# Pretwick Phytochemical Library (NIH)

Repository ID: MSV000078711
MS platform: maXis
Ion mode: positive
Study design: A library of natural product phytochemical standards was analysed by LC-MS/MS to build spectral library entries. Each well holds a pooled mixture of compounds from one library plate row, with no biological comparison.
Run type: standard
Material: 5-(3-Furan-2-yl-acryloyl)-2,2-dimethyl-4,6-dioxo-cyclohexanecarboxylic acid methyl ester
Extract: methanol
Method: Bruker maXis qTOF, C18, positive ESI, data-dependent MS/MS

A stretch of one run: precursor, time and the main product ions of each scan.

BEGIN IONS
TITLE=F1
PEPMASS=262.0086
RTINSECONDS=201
100.015 5
101.953 21
114.038 100
115.008 17
126.037 37
127.044 24
153.948 17
169.040 18
172.045 21
198.925 20
215.046 28
241.260 9
END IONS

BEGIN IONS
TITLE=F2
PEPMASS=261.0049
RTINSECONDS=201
100.022 19
105.000 30
111.094 36
114.040 100
115.045 26
126.044 20
129.028 28
169.044 26
172.042 25
215.153 21
216.080 18
END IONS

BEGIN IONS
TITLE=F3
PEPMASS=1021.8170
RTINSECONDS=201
107.963 28
299.011 19
327.896 28
424.031 28
498.128 28
524.753 33
529.514 29
535.083 27
558.862 29
572.751 19
610.789 24
648.889 19
679.678 22
706.847 20
790.959 24
810.500 36
849.973 18
872.170 13
900.019 12
923.062 21
943.980 100
944.113 27
944.242 22
944.951 19
945.006 11
END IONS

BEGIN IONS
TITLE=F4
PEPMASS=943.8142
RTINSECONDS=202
107.961 48
245.067 47
360.871 53
383.689 21
414.472 48
442.477 100
445.017 52
451.485 53
498.481 63
522.940 32
534.789 27
540.391 7
577.849 37
608.804 7
677.962 61
678.843 63
679.720 21
711.867 32
731.702 41
784.234 37
789.024 31
813.705 37
820.725 68
829.999 56
902.003 41
922.300 37
936.601 29
END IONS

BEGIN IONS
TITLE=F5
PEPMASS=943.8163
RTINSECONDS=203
107.965 100
212.786 10
329.205 55
377.992 100
387.907 90
441.945 47
442.979 73
470.093 20
491.095 88
513.687 31
538.010 20
580.809 84
592.692 33
634.877 65
643.692 69
679.056 76
685.209 71
745.973 69
769.959 80
808.009 49
846.958 73
860.659 61
862.727 51
902.014 59
940.899 84
END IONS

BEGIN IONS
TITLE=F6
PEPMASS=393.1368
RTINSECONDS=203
195.068 22
201.932 53
225.889 96
227.781 80
247.090 69
277.117 100
281.892 47
307.987 84
340.395 62
378.081 60
383.865 91
END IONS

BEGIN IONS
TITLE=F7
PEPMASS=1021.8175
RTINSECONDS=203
131.000 35
135.007 35
140.921 29
162.012 28
175.031 36
217.011 21
240.086 32
252.981 40
332.928 23
348.061 35
507.056 35
547.869 25
663.802 34
673.125 31
674.686 37
681.656 37
688.699 35
690.827 20
699.722 33
732.036 24
785.779 30
790.002 42
810.868 24
847.074 18
856.950 32
922.040 32
943.991 100
945.008 34
END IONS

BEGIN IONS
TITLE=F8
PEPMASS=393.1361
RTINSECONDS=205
96.070 100
107.982 12
143.885 74
149.025 53
150.025 69
175.927 53
231.075 67
237.089 52
238.885 43
243.009 69
297.904 43
304.914 55
311.159 59
334.218 34
375.153 22
375.820 43
END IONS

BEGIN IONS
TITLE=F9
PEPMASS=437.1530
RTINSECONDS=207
145.045 40
151.981 31
160.075 44
161.015 37
179.957 42
203.056 39
205.069 45
218.081 100
219.935 31
221.096 36
232.931 34
250.052 45
250.868 43
263.894 50
274.080 42
280.063 30
285.919 47
287.847 29
295.292 30
296.137 41
303.907 51
304.886 30
328.091 30
353.196 38
359.247 38
390.955 35
395.184 40
437.159 64
END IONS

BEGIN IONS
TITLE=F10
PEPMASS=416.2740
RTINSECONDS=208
119.091 100
124.871 50
167.066 58
212.923 55
227.967 61
238.166 73
240.086 45
243.152 34
245.223 50
271.084 73
271.133 45
272.882 70
277.959 39
347.219 52
398.336 62
END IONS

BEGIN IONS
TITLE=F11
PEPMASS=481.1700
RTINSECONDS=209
178.891 85
191.061 73
196.918 31
244.003 48
246.825 69
266.708 92
272.058 42
304.866 100
314.020 62
318.895 83
337.790 31
338.178 46
346.715 81
359.847 50
365.776 67
368.896 52
420.486 52
436.207 77
439.944 67
477.905 60
END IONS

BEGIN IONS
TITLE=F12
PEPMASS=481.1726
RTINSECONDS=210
101.073 76
114.038 100
135.001 81
142.058 53
178.944 27
179.040 85
180.976 23
183.962 52
190.888 42
253.086 39
277.919 52
285.112 42
287.131 66
293.094 55
328.852 53
341.230 65
344.070 42
357.420 53
361.677 8
392.105 55
438.355 74
END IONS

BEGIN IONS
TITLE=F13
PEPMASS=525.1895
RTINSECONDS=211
131.023 79
156.891 43
176.998 90
235.080 8
247.942 65
247.996 49
276.025 44
289.128 73
315.864 100
342.927 62
343.310 44
354.927 46
364.191 54
380.387 73
388.060 52
390.951 84
391.802 8
422.799 19
451.228 64
459.890 19
516.208 17
END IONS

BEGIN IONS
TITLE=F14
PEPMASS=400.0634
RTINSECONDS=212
112.990 38
164.083 26
165.053 31
172.988 31
174.050 37
175.070 37
190.091 31
190.943 42
199.069 29
264.078 27
265.082 27
266.081 29
283.059 43
308.104 50
313.203 30
322.113 32
324.088 27
331.213 28
336.092 32
337.052 33
338.102 36
341.112 28
350.073 32
354.137 32
355.137 28
366.097 35
382.126 100
383.121 27
END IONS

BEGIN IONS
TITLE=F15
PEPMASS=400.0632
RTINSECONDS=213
116.059 47
146.018 44
175.055 45
233.071 51
249.088 38
268.916 42
271.160 38
278.069 39
279.075 39
280.104 43
292.063 37
293.064 50
295.891 38
308.061 36
308.092 41
309.064 59
310.108 63
323.077 52
325.092 39
326.712 35
334.073 35
339.097 52
349.154 45
353.081 40
354.057 42
367.103 36
368.094 45
382.128 100
END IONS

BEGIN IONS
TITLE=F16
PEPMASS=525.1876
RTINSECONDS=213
196.974 58
208.891 81
251.200 16
259.089 65
262.925 52
271.924 94
288.979 71
290.955 37
295.180 61
302.155 100
305.896 47
335.136 37
349.801 47
360.188 68
378.949 65
414.938 47
424.065 63
472.925 44
508.694 84
END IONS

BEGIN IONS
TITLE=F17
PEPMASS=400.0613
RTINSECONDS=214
107.962 27
117.060 38
132.057 29
137.106 34
160.045 37
176.082 30
188.072 27
190.083 27
192.959 30
202.997 30
208.067 28
281.077 28
293.088 38
306.075 28
308.098 66
322.068 30
322.101 35
337.088 63
350.096 49
351.107 35
352.083 30
365.937 32
366.098 68
382.127 100
383.126 38
383.164 46
384.170 36
398.218 28
END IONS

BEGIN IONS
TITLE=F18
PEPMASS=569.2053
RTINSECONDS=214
109.106 84
111.903 10
154.940 76
208.926 63
225.083 75
231.975 86
245.744 20
258.846 45
263.718 10
341.146 39
342.960 96
348.990 57
359.014 55
377.010 100
458.861 67
512.589 29
564.764 35
566.828 22
END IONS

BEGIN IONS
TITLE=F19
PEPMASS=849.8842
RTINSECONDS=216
192.959 29
306.014 21
320.922 30
337.985 22
347.958 25
351.934 28
363.797 28
367.206 28
369.050 20
392.886 28
411.948 24
424.877 18
427.350 22
436.957 25
523.952 19
525.872 26
526.150 20
543.956 22
549.120 32
572.252 19
576.827 20
580.125 25
607.995 22
637.715 28
710.589 36
725.269 23
808.000 100
832.738 19
END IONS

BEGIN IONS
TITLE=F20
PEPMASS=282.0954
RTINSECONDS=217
108.020 10
117.054 13
120.088 12
128.063 12
131.053 11
134.837 8
137.058 15
139.076 10
146.098 9
147.105 15
166.892 11
170.093 9
174.061 11
191.802 10
194.019 11
197.114 10
209.119 11
238.121 14
239.058 11
240.133 10
251.096 9
252.103 12
264.134 20
265.134 10
266.052 9
266.118 100
266.169 11
267.116 21
END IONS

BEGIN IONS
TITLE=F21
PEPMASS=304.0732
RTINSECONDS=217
102.088 66
142.011 70
171.068 86
174.056 100
200.090 45
208.021 75
247.119 61
277.068 64
277.114 46
288.111 64
END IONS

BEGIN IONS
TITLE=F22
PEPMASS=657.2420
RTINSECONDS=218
168.103 76
225.041 72
227.772 17
252.992 48
305.910 63
323.107 52
346.956 63
378.969 52
383.948 61
386.080 57
395.047 54
414.874 48
442.981 24
454.736 57
454.880 41
482.954 85
487.944 100
498.965 76
532.960 61
533.824 48
548.990 52
556.762 67
573.463 19
576.125 44
597.899 46
642.261 59
654.372 22
655.335 43
END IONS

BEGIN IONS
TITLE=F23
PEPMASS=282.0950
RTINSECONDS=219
95.903 5
128.066 7
143.083 5
144.141 5
158.977 6
185.201 5
193.103 6
197.042 5
198.937 4
202.156 7
203.105 6
212.109 6
218.104 4
221.814 5
222.101 7
225.116 6
241.217 6
242.136 5
246.122 6
249.115 8
251.087 7
262.120 5
263.924 5
264.138 12
265.144 5
266.116 100
267.120 34
268.132 9
END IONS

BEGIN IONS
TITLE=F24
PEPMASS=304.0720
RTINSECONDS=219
107.087 45
128.047 53
132.988 58
137.067 45
182.995 56
184.049 77
214.023 71
216.874 50
219.060 70
267.108 24
274.085 53
284.723 53
288.098 100
289.098 48
END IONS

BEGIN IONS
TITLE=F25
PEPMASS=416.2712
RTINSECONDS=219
98.097 61
114.131 66
116.068 51
126.131 47
135.119 70
157.106 44
159.113 100
179.928 62
183.119 40
186.139 51
187.145 58
205.198 48
214.950 38
221.121 44
222.891 44
253.194 35
254.212 53
255.155 65
267.115 66
281.134 61
291.921 53
304.141 48
323.243 44
357.162 34
394.747 61
398.342 38
399.327 55
399.348 52
END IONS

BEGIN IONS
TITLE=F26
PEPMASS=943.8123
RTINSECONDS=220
114.887 69
133.054 9
217.082 59
239.083 69
327.818 61
367.241 72
375.463 94
379.880 67
401.354 9
415.815 78
425.025 100
442.491 78
445.868 22
498.494 63
541.953 54
620.301 76
621.749 46
656.054 69
674.828 59
718.218 56
744.107 37
748.848 94
789.960 76
804.971 67
825.622 24
847.941 52
898.369 31
942.057 54
END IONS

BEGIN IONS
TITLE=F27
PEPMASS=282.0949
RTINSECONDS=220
131.005 5
137.059 6
146.105 5
158.107 4
183.103 8
185.101 4
198.130 4
220.110 4
234.130 5
240.038 4
240.138 5
251.099 5
259.177 4
264.138 29
264.853 4
265.145 5
266.116 100
267.123 27
END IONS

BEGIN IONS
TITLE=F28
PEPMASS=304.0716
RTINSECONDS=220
128.104 6
132.956 20
154.963 18
185.909 24
193.042 19
198.163 18
199.058 23
230.040 14
256.104 22
259.151 30
288.102 100
288.774 6
289.098 33
END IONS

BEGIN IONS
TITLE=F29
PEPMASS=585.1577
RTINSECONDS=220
107.966 8
129.912 10
191.067 8
199.806 11
213.043 9
231.146 8
239.092 7
281.031 9
288.098 7
289.102 9
304.128 100
305.155 8
331.863 10
337.020 9
348.174 9
452.240 9
484.267 11
516.902 5
565.328 5
583.308 8
END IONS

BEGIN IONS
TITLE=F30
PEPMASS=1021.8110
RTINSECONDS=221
101.001 31
422.003 34
437.190 36
440.948 34
443.861 29
459.779 18
461.082 33
493.026 36
620.782 34
699.703 22
720.113 15
741.747 21
748.680 16
753.900 19
755.070 24
785.676 22
793.729 31
807.967 20
869.783 22
875.792 34
922.013 26
943.987 100
944.983 40
1005.936 16
END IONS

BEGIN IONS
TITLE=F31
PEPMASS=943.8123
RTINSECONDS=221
265.858 8
365.116 71
386.933 59
438.244 8
464.275 30
477.781 63
498.495 100
507.511 62
510.614 37
540.948 30
560.644 8
562.148 17
572.105 78
603.021 51
617.791 38
628.891 40
662.810 35
691.819 52
742.105 62
788.753 17
802.782 40
806.774 37
818.688 59
879.701 38
902.113 62
939.128 49
END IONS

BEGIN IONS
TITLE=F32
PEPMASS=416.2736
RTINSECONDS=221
98.096 67
109.102 67
112.112 79
124.856 100
131.085 62
149.023 95
157.098 56
159.110 56
169.108 66
177.165 61
189.936 54
206.123 66
209.059 98
210.145 80
213.156 66
228.924 51
237.897 57
252.963 59
253.196 74
255.219 56
260.939 48
271.206 62
304.919 64
310.813 49
375.158 52
398.346 90
399.343 46
414.323 48
END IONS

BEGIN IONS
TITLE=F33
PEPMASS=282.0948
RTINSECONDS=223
249.113 9
251.095 4
264.138 10
265.141 8
266.118 100
267.122 17
END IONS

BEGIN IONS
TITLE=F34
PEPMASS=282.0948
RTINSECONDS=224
182.096 5
240.134 5
249.112 5
251.094 6
264.138 18
266.117 100
267.121 25
END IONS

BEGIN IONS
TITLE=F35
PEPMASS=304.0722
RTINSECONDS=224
126.035 17
153.054 18
154.043 8
163.015 15
164.975 13
228.970 20
250.901 19
264.908 18
271.170 21
273.091 8
274.095 10
286.917 12
288.097 100
289.041 14
289.101 45
289.214 9
END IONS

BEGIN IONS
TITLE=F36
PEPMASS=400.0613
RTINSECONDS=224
146.064 9
163.076 8
174.055 9
175.063 17
190.084 18
209.045 9
278.082 12
280.098 9
294.080 9
306.069 17
308.063 9
309.061 14
310.105 11
323.120 8
324.086 17
336.044 8
336.082 9
338.100 24
340.106 8
348.081 10
352.079 15
353.087 13
354.088 13
354.135 12
366.098 28
367.104 12
382.128 100
383.131 44
END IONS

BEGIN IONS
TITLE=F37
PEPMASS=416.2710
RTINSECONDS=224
98.097 90
98.879 25
126.130 28
134.999 32
135.110 32
145.106 35
148.974 28
157.098 26
158.995 27
181.153 37
189.938 26
197.134 30
212.152 27
213.153 24
228.178 23
245.137 28
246.935 21
258.872 34
272.210 31
304.120 31
321.907 21
338.095 24
339.274 21
350.435 22
360.249 23
398.337 100
399.339 22
400.346 24
END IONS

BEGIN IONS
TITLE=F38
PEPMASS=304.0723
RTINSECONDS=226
114.036 15
128.038 12
128.846 7
130.999 11
131.932 9
158.060 8
208.067 7
214.105 13
229.099 11
229.211 13
237.878 8
246.857 13
249.016 9
253.122 12
263.908 11
274.090 11
281.044 12
288.099 100
289.107 24
290.100 16
290.922 4
291.041 8
END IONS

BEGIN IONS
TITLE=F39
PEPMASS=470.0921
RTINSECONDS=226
176.105 21
191.004 25
191.067 25
203.097 27
204.096 15
205.013 16
206.021 22
207.021 23
209.010 16
218.083 17
221.042 100
229.850 25
234.112 37
235.117 24
251.185 25
270.093 22
279.119 36
295.078 22
304.134 23
306.140 22
321.125 20
390.252 26
412.171 18
412.232 27
END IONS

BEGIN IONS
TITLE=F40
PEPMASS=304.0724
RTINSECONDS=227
138.949 4
144.043 9
147.927 10
150.890 11
159.057 10
162.972 12
178.112 6
187.105 9
188.821 9
199.106 8
209.099 9
217.065 9
222.918 9
227.086 5
227.281 8
246.154 8
264.134 8
264.209 10
264.312 9
265.031 9
277.105 9
284.324 15
288.100 100
288.145 5
288.212 8
289.103 31
290.111 9
299.064 7
END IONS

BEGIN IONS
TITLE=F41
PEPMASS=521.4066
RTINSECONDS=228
126.931 55
134.999 38
156.874 16
234.008 29
250.913 43
257.060 44
264.950 37
282.993 49
290.115 56
293.071 50
304.131 100
305.121 39
306.875 46
314.936 31
332.919 17
358.092 53
366.094 37
367.191 49
368.677 31
370.275 32
413.931 44
420.778 41
438.898 33
453.935 18
453.965 68
507.919 21
END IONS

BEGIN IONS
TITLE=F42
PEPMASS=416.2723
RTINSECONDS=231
98.096 100
107.083 35
111.055 28
121.098 28
123.070 32
126.136 31
131.085 29
142.158 33
143.082 34
157.099 38
159.121 32
160.118 32
171.008 37
198.138 31
213.124 33
217.986 30
228.193 34
254.196 27
271.195 37
271.218 28
271.227 34
277.125 32
304.141 31
335.065 33
346.205 29
398.338 29
409.014 28
413.146 33
END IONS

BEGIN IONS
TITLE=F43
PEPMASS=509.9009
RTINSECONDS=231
129.106 63
160.040 45
266.059 42
287.052 52
288.091 23
304.133 100
312.099 23
320.815 25
327.876 23
333.387 40
335.841 22
338.912 31
341.018 27
341.231 11
370.953 29
417.156 32
431.087 35
END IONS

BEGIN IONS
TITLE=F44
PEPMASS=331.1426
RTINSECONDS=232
150.963 55
159.060 41
193.059 88
214.924 100
215.955 41
233.038 75
252.976 61
273.160 71
273.268 71
285.099 71
287.069 78
306.854 75
END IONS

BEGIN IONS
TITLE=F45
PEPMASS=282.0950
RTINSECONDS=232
249.114 6
264.138 16
266.118 100
267.120 21
END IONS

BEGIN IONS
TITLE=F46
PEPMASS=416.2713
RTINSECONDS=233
98.097 100
99.097 26
110.106 27
126.128 40
127.128 27
133.105 37
145.096 29
147.115 46
151.110 28
154.953 36
156.092 28
159.114 52
164.145 27
169.098 28
171.117 27
197.140 31
199.134 33
216.154 35
223.894 30
239.179 31
253.193 46
255.210 27
258.197 30
271.204 43
293.065 27
398.238 40
398.336 56
399.348 49
END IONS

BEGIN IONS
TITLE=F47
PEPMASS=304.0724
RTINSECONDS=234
103.127 4
117.954 6
130.999 5
134.941 5
151.154 5
152.990 6
160.000 8
176.980 6
182.025 6
185.972 6
209.958 5
220.982 6
242.071 6
245.892 6
254.273 5
257.095 5
263.892 6
265.141 6
274.078 4
280.075 5
282.903 5
286.088 6
287.956 5
288.098 100
289.101 18
290.103 5
291.106 5
296.088 6
END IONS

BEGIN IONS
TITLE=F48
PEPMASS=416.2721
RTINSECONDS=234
98.095 75
99.099 81
105.068 32
107.089 34
115.065 35
126.125 34
131.081 44
135.114 36
141.071 33
145.099 57
147.118 36
151.110 30
157.102 46
163.122 46
175.145 35
177.123 38
185.132 42
195.094 33
199.148 32
217.100 41
231.083 31
253.190 32
254.195 36
271.202 56
274.023 33
301.126 34
398.338 40
399.344 100
END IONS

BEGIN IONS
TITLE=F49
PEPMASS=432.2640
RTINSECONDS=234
98.098 68
109.100 50
114.094 55
124.108 43
143.083 45
145.068 44
147.874 30
152.144 48
171.128 44
219.859 5
231.022 29
238.948 23
240.183 41
267.115 36
283.710 18
304.120 36
313.193 33
318.929 35
361.285 30
396.327 21
414.327 100
414.361 56
415.325 43
416.346 35
427.956 42
END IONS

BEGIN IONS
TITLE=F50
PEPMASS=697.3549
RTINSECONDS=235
214.041 35
228.922 26
240.967 37
258.761 24
282.147 64
284.965 20
288.920 20
304.133 31
305.138 28
325.028 20
340.875 25
374.088 25
390.721 38
398.343 44
398.966 24
406.856 34
407.309 48
413.891 24
415.248 20
416.356 100
417.353 48
418.373 50
439.166 25
473.801 46
501.842 39
573.912 24
579.801 28
636.561 23
END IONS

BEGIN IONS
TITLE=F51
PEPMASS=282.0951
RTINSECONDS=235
249.114 5
264.138 14
266.118 100
267.121 18
END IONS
